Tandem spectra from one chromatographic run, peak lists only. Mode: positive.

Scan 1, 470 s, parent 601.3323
{341.3018  100, 184.0724  33, 342.3038  31, 155.0097  18, 104.1081  13, 98.9854  10, 185.0781  7, 261.0348  7, 317.0578  4}

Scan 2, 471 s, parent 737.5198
{378.2673  100, 379.2705  77, 377.2630  49, 263.2354  35, 380.2744  26, 411.2000  20, 245.2255  17, 337.2725  13, 413.2003  12, 264.2402  9, 383.2445  8, 412.2049  7, 184.0733  7, 381.2739  6, 355.2787  6, 384.2382  5, 313.0915  5, 287.2298  5}

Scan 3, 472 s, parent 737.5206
{378.2679  100, 379.2704  87, 377.2633  56, 263.2339  38, 411.2028  30, 380.2723  24, 337.2708  15, 413.1979  13, 383.2408  10, 412.2060  9, 245.2245  9, 264.2405  7, 384.2386  6, 313.0993  5, 383.7387  4}

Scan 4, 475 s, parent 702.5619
{348.2838  100, 184.0727  64, 377.2619  50, 349.2867  24, 347.1906  23, 378.2645  12, 348.1955  6, 350.2916  5}

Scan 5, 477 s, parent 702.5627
{348.2848  100, 184.0732  52, 377.2643  46, 349.2868  19, 378.2667  11, 347.1957  4}

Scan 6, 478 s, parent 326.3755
{326.3752  100, 186.2204  97, 184.2052  9, 187.2235  8}

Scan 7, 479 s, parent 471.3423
{471.3396  100, 321.2785  17, 237.1098  10, 152.0758  9, 184.0763  9, 339.2837  8, 365.1514  8, 149.1367  7, 118.0844  7, 155.0710  7, 193.0449  7, 91.0532  6, 191.0244  6, 193.0871  6, 193.1177  6, 143.0939  6, 213.0702  6, 245.2294  6}

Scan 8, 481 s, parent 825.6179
{471.3428  100, 472.3470  38, 377.2706  11, 473.2637  7, 184.0708  6, 473.3329  5}

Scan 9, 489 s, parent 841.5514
{461.2599  100, 184.0718  25, 403.2837  19, 463.2716  18, 462.2612  15, 509.2544  10, 409.2586  8, 465.3173  7, 465.2404  7, 510.2547  7, 182.0883  7, 313.2737  7, 465.2820  6, 339.1918  6, 173.1290  6, 179.0660  6, 506.2428  5, 184.0422  5}

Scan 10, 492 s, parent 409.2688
{113.0001  100, 169.0250  34, 151.0752  16, 107.0873  5, 137.0639  5, 203.1072  4}

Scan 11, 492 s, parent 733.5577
{403.2791  100, 404.2839  28, 184.0713  18, 353.2665  5}

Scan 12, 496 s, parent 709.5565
{353.2639  100, 379.2794  78, 354.2668  20, 380.2824  18}

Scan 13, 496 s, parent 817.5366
{169.0254  100, 184.0715  52, 461.2634  39, 409.2711  24, 113.0004  13, 462.2680  11, 170.0306  11, 339.2838  10, 221.2243  9, 297.2751  7, 410.2767  7, 487.2773  7, 153.1627  6, 411.2803  6, 379.2803  5, 299.2903  5, 353.2644  5, 485.3504  4}

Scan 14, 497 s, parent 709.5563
{353.2643  100, 379.2799  79, 354.2676  20, 380.2834  19}

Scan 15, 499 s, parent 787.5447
{431.2524  100, 184.0730  80, 432.2543  23, 429.2961  16, 191.0050  7, 185.0766  6, 433.2582  6, 339.2880  5}

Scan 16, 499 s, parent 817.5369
{169.0252  100, 184.0734  34, 461.2623  27, 409.2670  13, 113.0010  11, 297.2765  10, 485.3578  8, 379.2782  6, 170.0304  6, 462.2687  4}

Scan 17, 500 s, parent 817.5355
{169.0258  100, 184.0722  29, 409.2701  19, 461.2634  18, 113.0000  13, 297.2728  6, 410.2726  6, 462.2658  6, 170.0282  5}

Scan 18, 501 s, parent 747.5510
{339.2870  100, 184.0721  23, 340.2895  23, 391.2868  6, 135.1161  6}

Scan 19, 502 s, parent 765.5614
{169.0251  100, 184.0720  28, 113.0009  28, 187.0353  17, 409.2688  16, 410.2661  6, 221.2255  5, 111.1177  4, 297.2761  4}

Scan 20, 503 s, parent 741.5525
{380.2823  100, 381.2852  71, 379.2791  56, 382.2874  19, 413.2193  7, 385.2604  5, 265.2503  4}

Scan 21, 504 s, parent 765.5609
{169.0264  100, 184.0724  40, 113.0002  34, 187.0349  19, 409.2679  12, 297.2755  6, 170.0276  5, 410.2690  5, 185.0748  4}

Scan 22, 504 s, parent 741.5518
{380.2830  100, 381.2860  77, 379.2799  60, 382.2884  21, 413.2167  6, 385.2662  6}

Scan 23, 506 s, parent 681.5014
{325.2074  100, 326.2110  29, 679.5081  10, 379.2818  8, 323.1443  8, 327.1415  6, 327.2178  5, 325.1195  5, 324.1436  5, 325.1642  5, 184.0741  5, 251.0828  4}

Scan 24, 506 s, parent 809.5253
{184.0719  100, 453.2327  68, 454.2325  15, 457.2662  13, 379.2757  10, 455.2416  5, 339.2918  5, 456.3038  4, 380.2913  4, 455.3077  4}

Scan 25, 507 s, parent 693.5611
{337.2690  100, 379.2784  60, 338.2733  21, 380.2837  14}

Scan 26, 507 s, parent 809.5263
{184.0734  100, 453.2312  67, 454.2346  20, 455.3116  15, 457.2653  12, 379.2823  10, 133.0871  4, 455.2397  4, 339.2847  4}

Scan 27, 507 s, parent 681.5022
{325.2079  100, 326.2100  18, 325.1556  13, 379.2833  11, 325.1228  10, 327.2201  10, 323.1397  10, 679.4985  9, 679.4248  7, 133.0839  7, 221.1149  7, 184.0728  6, 311.1420  6, 323.1010  5, 327.1798  5, 95.0775  5, 89.0581  5, 261.2196  5}

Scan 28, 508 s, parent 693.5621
{337.2691  100, 379.2806  57, 338.2731  19, 380.2831  11}

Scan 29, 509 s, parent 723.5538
{169.0247  100, 184.0722  23, 379.2771  22, 409.2701  19, 112.9988  17, 367.2799  10, 297.2794  8, 369.2999  6, 170.0295  5, 191.1231  5}

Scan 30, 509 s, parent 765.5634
{184.0717  100, 169.0254  46, 187.0359  19, 113.0021  14, 405.2992  9, 185.0767  6, 379.2793  6, 133.0864  6, 221.2192  6, 186.0764  5, 339.2882  5}

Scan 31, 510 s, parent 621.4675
{621.4658  100, 337.2317  74, 338.2349  14, 307.2235  11, 539.9991  4, 308.2249  3}

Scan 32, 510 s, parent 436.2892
{113.0001  100, 169.0256  42, 155.0065  11, 95.0884  9, 123.0394  6, 114.0036  5, 170.0404  5}

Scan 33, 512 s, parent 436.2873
{112.9997  100, 169.0264  53, 155.0110  12, 163.0766  7, 135.0015  7, 313.2703  7, 192.1857  7, 313.2991  6, 123.0447  6, 97.1024  6, 123.1192  5, 105.0710  5, 177.1532  5, 146.1102  5, 98.9840  5, 96.0875  5, 156.0128  5, 81.0717  4}

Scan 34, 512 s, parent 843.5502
{169.0258  100, 431.2531  33, 184.0726  20, 183.0396  20, 433.2630  19, 485.3619  17, 187.0351  17, 432.2546  15, 487.2933  14, 133.0871  12, 112.9996  11, 485.3292  11, 101.0646  10, 305.2888  10, 505.2330  10, 409.2774  9, 123.1203  9, 379.2810  8}

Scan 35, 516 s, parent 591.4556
{591.4554  100, 184.0721  34, 293.2064  32, 321.2339  28, 294.2128  10, 589.4080  8, 279.0638  6, 311.1441  6, 253.2146  5, 211.0914  4, 324.1899  4, 165.1666  4, 97.0704  4, 156.0366  4, 322.2463  4, 163.1461  4, 277.2096  4, 588.3973  4}

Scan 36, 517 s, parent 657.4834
{351.2243  100, 352.2306  26, 339.2830  24, 195.1358  8, 121.1022  7, 253.1059  6, 543.2504  5, 353.2243  5, 542.2109  4, 187.1439  4, 321.1286  4, 542.2540  4, 131.0877  4, 184.8823  4, 282.1477  4, 195.1012  4, 379.2587  4}

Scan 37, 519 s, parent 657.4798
{339.2839  100, 340.2888  26, 351.2216  17, 341.2944  9, 352.2303  7, 338.2691  6, 351.1582  6, 337.2735  5, 542.2496  5, 184.0754  4, 219.1594  4}

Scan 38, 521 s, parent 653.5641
{339.2854  100, 337.2697  52, 335.2554  14, 338.2694  13, 340.2869  9, 351.2215  6, 650.5019  5, 169.0866  5, 336.2497  5, 542.2408  4}

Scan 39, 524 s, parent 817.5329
{184.0731  100, 169.0246  87, 409.2711  17, 113.0010  9, 147.1028  6, 814.5703  6, 185.0705  6, 153.1607  5, 186.0760  5, 395.3109  5, 205.1439  4, 297.2740  4, 399.2688  4, 479.2483  4}

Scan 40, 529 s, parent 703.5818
{365.3001  100, 363.2854  45, 184.0721  34, 366.3028  11, 364.2887  6, 185.0751  5, 147.1004  4}

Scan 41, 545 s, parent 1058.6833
{572.5180  100, 573.5312  48, 554.5143  14, 574.5526  8, 555.5083  8, 341.3140  8, 574.5114  7, 386.2535  7, 282.2751  7, 437.2116  5, 629.4468  5}

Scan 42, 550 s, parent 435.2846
{113.0009  100, 169.0264  43, 95.0873  12, 375.1990  11, 151.0750  11, 188.1025  8, 134.9995  7, 216.1288  7, 184.8875  7, 252.8716  7, 112.0913  7, 273.1858  6, 350.1819  6, 113.9953  6, 373.1834  6, 417.2633  6, 81.0711  5, 139.0197  5}

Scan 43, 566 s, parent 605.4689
{605.4746  100, 307.2243  49, 321.2346  25, 308.2290  13, 184.0734  9, 140.0691  9, 165.0533  8, 322.2444  7, 138.0598  6, 603.4325  6, 261.1108  6, 337.1504  6, 278.1365  5, 337.2285  5, 162.0502  5, 281.1437  5, 261.2266  5, 121.1030  5}

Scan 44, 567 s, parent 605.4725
{605.4718  100, 307.2225  50, 321.2380  16, 308.2213  7, 322.2390  3, 309.2350  3, 309.1299  3}

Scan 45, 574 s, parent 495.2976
{495.2968  100, 135.0040  6, 158.9668  6, 397.1708  5, 195.0671  5, 169.0853  5, 184.0723  5, 493.2215  5, 156.1105  5, 210.1543  5, 361.1921  5, 164.1467  4}

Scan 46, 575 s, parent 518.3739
{361.1908  100, 417.2577  30, 305.1262  30, 362.1983  22, 473.3159  12, 418.2524  9, 474.3172  6, 181.0822  6, 135.0076  5, 363.1922  4, 453.2395  4}

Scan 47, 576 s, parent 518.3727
{361.1927  100, 362.1948  35, 305.1281  29, 417.2548  28, 418.2589  14, 249.0639  10, 135.0075  8, 474.3251  6, 473.3103  6, 307.1392  6}

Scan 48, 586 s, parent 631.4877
{333.2361  100, 321.2374  32, 334.2419  16, 631.4794  14, 135.0040  11, 99.0420  7, 90.9784  7, 158.9604  7, 340.1855  5, 629.5163  5, 303.0112  5, 339.2900  5, 497.2620  5, 390.2525  4, 87.0325  4, 239.0962  4}

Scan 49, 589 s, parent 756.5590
{184.0732  100, 756.5598  93, 89.0583  5, 133.0839  4, 147.1018  4}

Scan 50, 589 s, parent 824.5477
{756.5619  100, 757.5642  37, 758.5663  13, 184.0751  12, 89.0624  7, 367.1786  6, 145.1214  6, 550.8837  5, 147.1006  5, 101.0596  5, 87.0872  5, 309.1368  5, 226.9492  4, 824.5524  4, 408.9110  4, 813.5251  4, 117.0906  4}

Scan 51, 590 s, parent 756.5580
{756.5590  100, 184.0724  61, 133.0854  3}

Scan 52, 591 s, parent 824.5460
{756.5593  100, 757.5624  40, 177.1140  14, 758.5958  13, 103.0762  13, 147.1038  10, 756.4691  9, 133.0889  8, 315.0006  7, 141.0957  6, 489.2938  6, 101.0601  6, 184.0735  6, 134.9973  6, 184.1408  5, 759.5525  5, 131.1077  5, 197.0780  5}

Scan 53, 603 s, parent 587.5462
{587.5444  100, 135.0025  16, 585.4930  10, 176.0643  9, 193.0926  7, 181.0843  7, 206.1578  6, 135.1193  6, 216.9163  5, 419.3815  5, 205.1963  5, 125.0598  5, 282.1700  5, 431.1642  5, 121.0679  5, 238.9567  5, 90.9755  5, 205.1573  5}

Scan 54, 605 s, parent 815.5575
{184.0744  100, 191.1285  22, 133.0849  16, 177.1140  14, 205.1437  13, 157.1207  11, 505.3246  11, 89.0592  9, 273.1843  9, 215.1445  9, 815.5559  8, 143.1063  8, 270.9707  8, 579.2531  7, 715.4269  7, 349.2063  7, 418.2402  7, 199.0896  6}

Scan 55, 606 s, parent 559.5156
{559.5138  100, 557.4424  12, 180.1006  5, 303.1414  5, 275.1602  4, 501.3987  4, 224.0888  4, 425.1166  4, 150.9728  4, 277.1427  4, 407.2305  4, 226.9502  4, 321.1991  4, 301.0393  3, 355.0515  3, 289.1814  3, 557.2990  3, 155.0680  3}

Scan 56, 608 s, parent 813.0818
{184.0721  100, 810.6049  17, 389.2447  11, 291.2181  10, 223.1275  10, 751.5266  9, 208.0016  9, 147.1007  8, 193.1520  8, 161.1155  8, 441.2986  8, 99.0843  8, 175.1158  8, 226.9519  8, 215.1612  8, 186.1216  8, 213.1064  8, 313.0070  8}

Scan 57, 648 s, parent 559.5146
{559.5148  100, 135.0025  12, 175.0295  9, 181.0870  8, 557.4399  8, 237.1136  6, 311.1823  6, 132.9869  6, 557.4915  6, 226.9373  5, 157.0856  5, 311.1400  5, 461.2469  5, 221.0340  4, 289.1184  4, 131.0729  4, 123.0407  4, 134.0136  4}

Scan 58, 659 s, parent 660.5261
{660.5215  100, 164.9199  31, 657.5296  27, 337.2675  26, 135.0025  24, 260.9495  21, 324.2656  21, 357.3008  20, 658.5605  19, 457.3354  19, 111.1232  19, 123.1100  19, 203.0234  19, 295.1448  18, 495.2538  18, 262.0677  18, 165.0475  17, 249.1157  17}

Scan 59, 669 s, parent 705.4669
{637.4765  100, 638.4729  19, 226.9502  19, 193.0836  9, 639.4760  9, 90.9810  8, 205.0967  8, 323.1854  8, 135.0020  7, 158.9665  7, 367.1654  6, 222.8802  6, 298.9734  6, 197.0735  5, 260.0620  5, 156.9823  5, 305.2061  5, 351.2121  5}

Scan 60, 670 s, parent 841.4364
{226.9507  100, 158.9638  38, 90.9768  14, 123.0423  9, 455.2099  9, 157.1202  8, 217.1518  8, 497.2244  7, 355.1855  7, 364.9128  7, 176.0553  7, 177.1089  6, 227.9572  6, 256.0741  6, 221.0427  6, 311.0064  6, 209.0815  6, 521.2258  6}

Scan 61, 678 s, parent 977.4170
{226.9496  100, 362.9262  13, 158.9615  10, 227.9556  8, 298.0233  7, 90.9773  6, 458.2552  5, 571.2770  5, 253.0939  4, 284.9891  4, 433.2068  4, 287.1145  4}

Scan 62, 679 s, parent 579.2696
{164.9192  100, 142.9395  31, 576.4661  16, 97.0666  15, 511.2788  14, 577.4349  10, 577.5040  9, 193.0842  9, 576.5091  9, 325.1546  9, 203.1777  8, 577.3796  8, 268.1145  7, 90.9751  7, 323.1510  7, 337.1658  7, 247.1242  7, 576.3439  6}

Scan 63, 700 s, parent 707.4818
{639.4919  100, 640.4937  44, 641.4963  13, 226.9510  10, 551.3361  6, 90.9784  6, 663.4553  5, 164.9187  5, 607.4005  5, 325.2072  5, 363.2048  4, 123.0462  4, 495.2361  4}

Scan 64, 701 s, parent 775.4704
{639.4944  100, 640.4948  53, 641.4949  12, 158.9639  6, 639.4233  5, 162.9979  4, 709.5350  4}

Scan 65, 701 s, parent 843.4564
{226.9502  100, 158.9631  78, 639.5095  17, 90.9779  17, 227.9609  7, 162.0505  7}

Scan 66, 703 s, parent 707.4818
{639.4929  100, 640.4944  32, 641.4996  10}

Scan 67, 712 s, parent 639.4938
{639.4914  100, 359.2524  15, 337.2685  11, 338.2693  8, 255.1191  8, 207.1064  8, 123.0381  7, 283.2576  6, 277.1422  6, 284.2682  6, 111.1182  5, 165.0929  5, 366.2499  5, 237.1078  4, 198.9449  4, 223.0776  4, 207.0562  4, 277.1031  4}

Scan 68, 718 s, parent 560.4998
{560.4967  100, 181.0822  7, 195.0978  6, 361.3268  6, 351.1765  5, 137.0994  5, 206.1234  5, 447.3405  5, 219.1141  5, 165.0496  4, 247.0596  4, 177.0819  4, 325.1461  4, 287.1234  4, 379.0451  4}

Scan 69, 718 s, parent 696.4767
{560.4988  100, 561.5045  44, 562.5081  16, 237.1142  8, 267.1164  7, 221.0851  7, 254.0740  7, 295.1582  6, 207.1342  6, 449.3185  6, 125.0178  6, 211.1021  6, 124.0518  6, 353.1036  6, 193.0809  6, 557.3082  5, 335.1825  5}

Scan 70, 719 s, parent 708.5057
{639.4935  100, 607.3876  73, 640.5021  55, 663.4504  51, 551.3243  47, 495.2619  36, 608.3914  34, 664.4570  33, 552.3313  24, 641.5002  15, 496.2628  10, 337.2777  8, 303.2263  6, 357.2288  5, 664.2029  5, 137.0577  4, 640.4358  4, 81.0703  4}

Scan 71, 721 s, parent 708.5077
{551.3248  100, 607.3872  72, 495.2617  68, 663.4520  48, 639.4932  41, 664.4515  36, 608.3904  31, 552.3260  26, 496.2667  21, 640.4971  21, 609.3942  11, 665.4609  9, 439.2003  7, 553.3268  4}

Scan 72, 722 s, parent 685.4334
{685.4323  100}

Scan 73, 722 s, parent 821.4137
{685.4268  100, 686.4397  53, 132.9861  12, 216.9144  9, 176.0682  8, 687.4252  8, 147.0115  7, 158.9717  7, 159.1397  6, 246.0281  6, 639.4843  6, 670.1903  6, 245.1388  6, 195.1040  5, 415.1357  5}

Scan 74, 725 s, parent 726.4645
{685.4318  100, 686.4352  44, 687.4380  11}

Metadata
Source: Mus musculus
Acquired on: maXis 4G
Preparation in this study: Samples extracted with methanol-water (7:3) with sulfadimethoxine internal standard; reverse phase C18 LC-MS on a maXis qTOF, positive electrospray.
Extract: methanol-water (7:3)
Treatment: glycocholic acid gavage
Material: colon
Title: Bile acids gavage experiment
Keywords: bile acids, mice
Repository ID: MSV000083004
